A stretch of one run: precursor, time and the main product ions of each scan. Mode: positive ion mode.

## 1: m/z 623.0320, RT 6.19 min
>40% at m/z 540.0030 623.0325.
10-40% at m/z 331.9397 393.9610 413.9666 415.9655 455.9801 475.9862 477.9836 541.0074 558.0116.
<10% at m/z 228.9571 269.9175 288.9148 289.9272 311.9269 333.9370 351.9442 353.9430 391.9657 457.9753 621.3671.

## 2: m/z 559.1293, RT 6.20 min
>40% at m/z 559.1299.
10-40% at m/z 225.0362 228.9573 301.1929 357.0555.
<10% at m/z 104.9475 128.9163 184.8607 185.8583 223.0414 227.0220 285.9970 286.9913 299.0430 300.0497 301.0387 302.1936 355.0523 358.0586 519.2663 520.2549 557.3729.

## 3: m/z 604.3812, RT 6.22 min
>40% at m/z 604.3826.
10-40% at m/z 519.2625 602.3677.
<10% at m/z 184.8588 291.1701 295.1394 301.1965 346.7829 474.2420 520.2590 521.2584 521.2951 546.2983 548.3192.

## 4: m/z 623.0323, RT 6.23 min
>40% at m/z 540.0030 623.0319.
10-40% at m/z 393.9581 415.9605 475.9868 477.9810 558.0128 621.3641.
<10% at m/z 228.9627 331.9400 349.9485 351.9464 413.9695 455.9799 457.9764 541.0069.

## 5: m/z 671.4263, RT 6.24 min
>40% at m/z 360.2051 407.2293 671.4257.
10-40% at m/z 361.2065 408.2362 519.2543.
<10% at m/z 346.7748 376.1906 450.2633 471.2502 520.2617 535.4728 604.3732 615.3575 669.4142.

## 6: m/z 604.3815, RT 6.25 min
>40% at m/z 604.3810.
10-40% at m/z 602.3656.
<10% at m/z 184.8587 186.9651 472.2192 519.2567 520.2605 546.3044 547.3035 548.3209 549.3194.

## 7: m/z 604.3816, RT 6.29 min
>40% at m/z 602.3658 604.3809.
10-40% at m/z 519.2576.
<10% at m/z 184.8594 520.2658 546.2996 548.3197.

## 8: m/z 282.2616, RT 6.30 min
>40% at m/z 83.0375 97.0183 97.0559 111.0408 121.0586.

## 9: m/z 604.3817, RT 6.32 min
>40% at m/z 604.3813.
10-40% at m/z 519.2570 602.3650.
<10% at m/z 184.8597 186.9687 266.8712 346.7738 520.2570 521.2573 546.2978 547.3078 548.3143 601.4494.

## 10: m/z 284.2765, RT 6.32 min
>40% at m/z 284.2768.
<10% at m/z 83.0367 102.0485 116.0632 125.0551 135.0810 144.1012.

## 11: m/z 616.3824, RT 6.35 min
>40% at m/z 616.3825.
<10% at m/z 104.9501 186.9676 197.0503 226.8535 228.9671 279.1379 308.8630 346.7771 352.9704 477.9849 479.2420 486.2474 488.2487 535.3209 536.3239 539.9974 558.0104 560.3157 561.3221 562.3317 613.4573.

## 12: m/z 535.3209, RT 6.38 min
>40% at m/z 535.3208.
10-40% at m/z 479.2580.
<10% at m/z 104.9497 181.0556 184.8591 243.8230 282.2626 307.0899 363.1584 364.1722 405.1752 441.2067 480.2540 497.2786 533.3365 533.4153.

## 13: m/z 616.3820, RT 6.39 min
>40% at m/z 616.3824.
<10% at m/z 118.9336 162.8776 184.8594 209.0490 226.8537 228.9610 266.8767 337.0907 346.7709 393.9638 413.9665 415.9652 475.9948 477.9833 487.2460 535.3198 536.3160 540.0022 558.0093 560.3132 562.3259.

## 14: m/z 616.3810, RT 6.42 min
>40% at m/z 616.3807.
10-40% at m/z 535.3212 539.9964 560.3255.
<10% at m/z 104.9502 176.0368 184.8611 186.9660 226.8488 228.9595 266.8741 269.9156 301.1931 308.8563 337.0937 346.7775 393.9551 428.7835 477.9912 536.3262 558.0124 613.4362.

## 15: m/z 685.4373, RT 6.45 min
>40% at m/z 685.4383.
10-40% at m/z 519.2614 549.4839.
<10% at m/z 104.9481 163.9764 173.0463 184.8615 209.0929 228.9586 237.0891 242.8297 284.7990 346.7759 446.7079 520.2609 547.4658 548.4749.

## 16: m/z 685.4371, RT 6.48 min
>40% at m/z 685.4367.
10-40% at m/z 519.2539 547.4706.
<10% at m/z 176.0334 181.9917 184.8593 224.8577 268.9771 280.2387 346.7718 437.2689 520.2545 548.4706 549.4808 682.4312 683.4922.

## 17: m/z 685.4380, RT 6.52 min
>40% at m/z 685.4392.
10-40% at m/z 519.2549.
<10% at m/z 95.0413 120.9256 163.9788 184.8601 326.8209 346.7747 404.7401 508.6935 520.2665 547.4697 548.4694 549.4902.

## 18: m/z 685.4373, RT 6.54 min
>40% at m/z 685.4378.
10-40% at m/z 519.2510.
<10% at m/z 163.9744 184.8584 324.8818 346.7762 496.8246 504.6633 520.2540 545.4458 547.4658 548.4777 549.4894 683.4503.

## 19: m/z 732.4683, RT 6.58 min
>40% at m/z 732.4694.
10-40% at m/z 730.4539.
<10% at m/z 674.3882 676.4082 677.4093.

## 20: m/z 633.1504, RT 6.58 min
>40% at m/z 633.1511.
10-40% at m/z 184.8582 223.0380 286.9940 299.0472 329.2299 357.0564 631.4692.
<10% at m/z 225.0380 235.1141 242.8311 255.1052 285.9902 301.0428 330.2313 346.7769 347.7759 355.0636 358.0523 360.0287 361.0089 373.0918.

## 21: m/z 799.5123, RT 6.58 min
>40% at m/z 799.5118.
10-40% at m/z 407.2305 408.2381 488.2918 489.2983.
<10% at m/z 151.0371 163.0275 184.8608 194.9742 219.0997 279.1389 298.1168 360.2017 446.6994 519.2599 652.4186 663.4126 664.4088 731.4481 732.4677 743.4468 797.5071.

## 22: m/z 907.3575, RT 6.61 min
>40% at m/z 907.3585.
<10% at m/z 247.1473 886.3784 887.3790.

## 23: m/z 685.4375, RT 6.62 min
>40% at m/z 685.4385.
<10% at m/z 95.0413 104.9480 162.8749 163.9782 184.8588 266.8753 276.1406 344.2162 346.7729 446.7094 519.2567 520.2661 547.4586 549.4886.

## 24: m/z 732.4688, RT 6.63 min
>40% at m/z 730.4545 732.4689.
<10% at m/z 674.3907 676.4064.

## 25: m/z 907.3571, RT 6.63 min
>40% at m/z 907.3571.
<10% at m/z 162.8753 244.9284 247.1456 365.1253 407.2329 488.2844 732.4743 766.4733 788.5189 887.3855 905.6518.

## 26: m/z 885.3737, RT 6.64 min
>40% at m/z 119.0451 767.2905 807.3256 885.3756.
10-40% at m/z 495.1230 649.2098 689.2489 746.4680 768.2923 808.3183.
<10% at m/z 91.0079 377.0418 446.7091 455.0894 571.1636 690.2444 729.2736 732.4802 747.4821 748.4938 769.2997 809.3458.

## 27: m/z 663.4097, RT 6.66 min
>40% at m/z 663.4099.
<10% at m/z 184.8580 279.1336 495.2627 496.2710 523.4777 551.2869 551.3272 607.3456 608.3468 661.4966.

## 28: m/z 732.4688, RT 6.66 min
>40% at m/z 730.4523 732.4677.
<10% at m/z 589.5241 591.5366 663.4070 674.3889 676.4062 677.4119 729.0049 729.5275.

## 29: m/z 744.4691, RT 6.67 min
>40% at m/z 744.4684.
<10% at m/z 163.9756 184.8610 194.9737 209.0535 284.7893 308.2785 577.5257 578.5145 600.5021 603.5327 604.5358 663.4099 664.4135 685.4442 688.4052 689.4120 690.4171 691.4264 698.4855 741.5315 742.5258.

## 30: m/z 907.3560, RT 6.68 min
>40% at m/z 907.3592.
<10% at m/z 124.0481 184.8640 247.1423 284.7913 546.6288 663.4073 664.4199 705.5320 744.4761 763.5084 788.5231 789.5355 887.3668 905.6057.

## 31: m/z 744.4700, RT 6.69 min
>40% at m/z 744.4698.
10-40% at m/z 663.4111.
<10% at m/z 120.9281 163.9754 184.8575 194.9759 308.2781 578.5220 600.5009 603.5339 604.5370 614.3279 664.4160 665.4110 688.4045 689.4031 690.4147 691.4261 741.5200.

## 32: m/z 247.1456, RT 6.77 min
>40% at m/z 124.0489.
10-40% at m/z 82.8961 107.0181 148.0531 184.8589.
<10% at m/z 104.9500 165.0814 166.9805.

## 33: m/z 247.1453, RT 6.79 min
>40% at m/z 124.0483.
10-40% at m/z 104.9470 107.0168 148.0516 184.8564.
<10% at m/z 65.9808 80.8980 125.0500 165.0836.

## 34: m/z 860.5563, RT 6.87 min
>40% at m/z 860.5535.
10-40% at m/z 858.5354.
<10% at m/z 804.4948 857.1936 858.1974.

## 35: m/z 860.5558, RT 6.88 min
>40% at m/z 860.5548.
10-40% at m/z 858.5396.
<10% at m/z 804.4885 805.4973.

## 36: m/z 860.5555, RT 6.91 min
>40% at m/z 858.5397 860.5562.

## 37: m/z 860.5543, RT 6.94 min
>40% at m/z 858.5399 860.5538.
<10% at m/z 777.4778 779.4928 804.4865 805.5012.

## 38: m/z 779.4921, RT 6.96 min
>40% at m/z 777.4803 779.4949.
<10% at m/z 723.4296.

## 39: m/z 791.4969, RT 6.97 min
>40% at m/z 791.4971.
<10% at m/z 184.8578 734.4699 735.4331 736.4313 788.5281 789.5348.

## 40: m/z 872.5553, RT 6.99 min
>40% at m/z 872.5567.
10-40% at m/z 791.4956.
<10% at m/z 184.8603 235.1065 244.9211 734.4725 735.4781 788.5272 789.5416 792.5005 793.4991 794.4978 816.4857 817.4904 818.5098.

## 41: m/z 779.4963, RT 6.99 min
>40% at m/z 777.4814 779.4963.
<10% at m/z 184.8599 198.9460 723.4240 724.4283 776.5069.

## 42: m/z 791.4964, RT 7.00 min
>40% at m/z 791.4966.
<10% at m/z 198.9464 734.4705 735.4342 736.4387 788.5185 789.5269.

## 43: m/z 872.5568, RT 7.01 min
>40% at m/z 791.4969 872.5562.
10-40% at m/z 792.5022.
<10% at m/z 734.4775 735.4753 793.5002 816.4995.

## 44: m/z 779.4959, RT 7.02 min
>40% at m/z 777.4787 779.4965.
<10% at m/z 184.8605 198.9485 228.9574 346.7757 593.3052 721.4128 723.4255 723.5038 776.4973 776.5334.

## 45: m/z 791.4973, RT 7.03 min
>40% at m/z 791.4974.
<10% at m/z 735.4323 736.4381.

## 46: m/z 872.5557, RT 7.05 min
>40% at m/z 791.4976 792.4989 872.5573.
10-40% at m/z 793.4966.
<10% at m/z 734.4774 735.4745.

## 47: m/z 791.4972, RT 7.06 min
>40% at m/z 791.4973.
<10% at m/z 661.3541 735.4327 736.4371.

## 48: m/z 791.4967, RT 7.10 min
>40% at m/z 791.4967.
<10% at m/z 661.3578 735.4323 736.4395.

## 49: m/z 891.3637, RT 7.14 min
>40% at m/z 891.3624.
<10% at m/z 163.9806 284.7953 346.7796 361.2355 415.1337 416.1350 499.1999 571.4565 669.4555 712.4896 714.5007 734.4664 887.5714 888.5820 888.6518 889.6371.

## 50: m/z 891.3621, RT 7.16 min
>40% at m/z 891.3621.
<10% at m/z 415.1359 416.1411 499.1970 500.2097 712.4884 887.5759.

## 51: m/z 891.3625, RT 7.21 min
>40% at m/z 891.3605.
<10% at m/z 184.8630 329.1436 415.1346 416.1450 446.7041 499.2852 571.4628 685.4553 712.4869 713.4982.

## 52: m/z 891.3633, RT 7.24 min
>40% at m/z 891.3591.
<10% at m/z 197.0526 228.9543 244.9277 251.1056 266.8708 295.0934 346.7776 571.4657 587.5445 669.4457 712.4724 734.4797 807.5084.

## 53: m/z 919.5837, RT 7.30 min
>40% at m/z 919.5817.
<10% at m/z 104.9488 163.9783 184.8582 323.1275 734.4767 735.4718 738.5070 760.4852 776.5266 807.4510 863.5113 864.5244.

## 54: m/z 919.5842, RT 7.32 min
>40% at m/z 919.5827.
<10% at m/z 163.9785 181.0556 184.8611 254.9646 257.0732 268.9852 325.1582 519.2571 520.2624 587.5419 734.4715 735.4785 738.5065 740.5204 760.5013 777.5344 863.5164 864.5212.

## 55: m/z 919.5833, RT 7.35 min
>40% at m/z 919.5828.
<10% at m/z 184.8625 734.4661 863.5210 864.5323.

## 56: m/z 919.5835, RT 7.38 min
>40% at m/z 919.5833.
<10% at m/z 163.9764 734.4711 863.5206 864.5190.

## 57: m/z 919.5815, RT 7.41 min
>40% at m/z 919.5811.
<10% at m/z 734.4740 863.5215 864.5135.

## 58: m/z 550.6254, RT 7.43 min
>40% at m/z 550.6263.
<10% at m/z 104.9475 107.9210 123.0066 175.0065 179.0739 184.8603 185.8596 242.8259 265.0883 266.8691 298.3283 307.1542 331.2032 346.7796 347.7750 413.2149 489.3735 547.3405.

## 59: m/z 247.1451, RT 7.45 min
>40% at m/z 124.0479.
10-40% at m/z 82.8973 107.0185 148.0526 184.8597.
<10% at m/z 65.9808 165.0812 166.9743.

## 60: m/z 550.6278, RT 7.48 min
>40% at m/z 550.6274.
<10% at m/z 104.9488 137.0218 183.0357 184.8614 185.8586 186.9663 191.0336 223.0669 235.1083 267.1028 293.1213 298.3325 299.1039 307.1305 309.1180 317.1909 346.7787 409.1833 492.2730 493.2926 547.3375.

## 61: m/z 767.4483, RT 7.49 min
>40% at m/z 685.4391.
10-40% at m/z 102.0834 686.4481 687.4427.
<10% at m/z 103.0890 104.9497 120.9243 163.9737 519.2568 625.5203 765.4261 765.4843.

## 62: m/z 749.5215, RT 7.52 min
>40% at m/z 747.5051 749.5244.
10-40% at m/z 685.4377.
<10% at m/z 88.0670 104.9501 181.0570 231.0399 255.0949 347.1672 519.2631 587.5455 686.4402 691.4380 691.5108 693.4753 693.5212 746.4881 746.6569.

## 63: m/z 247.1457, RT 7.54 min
>40% at m/z 124.0488.
10-40% at m/z 148.0530 165.0836 184.8601.
<10% at m/z 80.9002 104.9497 166.9763.

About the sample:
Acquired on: impact HD
Study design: Four DSMZ bacterial strains were cultured in four DSMZ media at two temperatures and extracted with methanol or water by C18 SPE. The exometabolome was profiled by LC-MS/MS to validate the predicted ngercheumicin nonribosomal peptide cluster of Photobacterium galatheae.
Run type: medium control
Medium: DSMZ medium 830
Setting: growth temperature 30 C
Extract: methanol
Dataset: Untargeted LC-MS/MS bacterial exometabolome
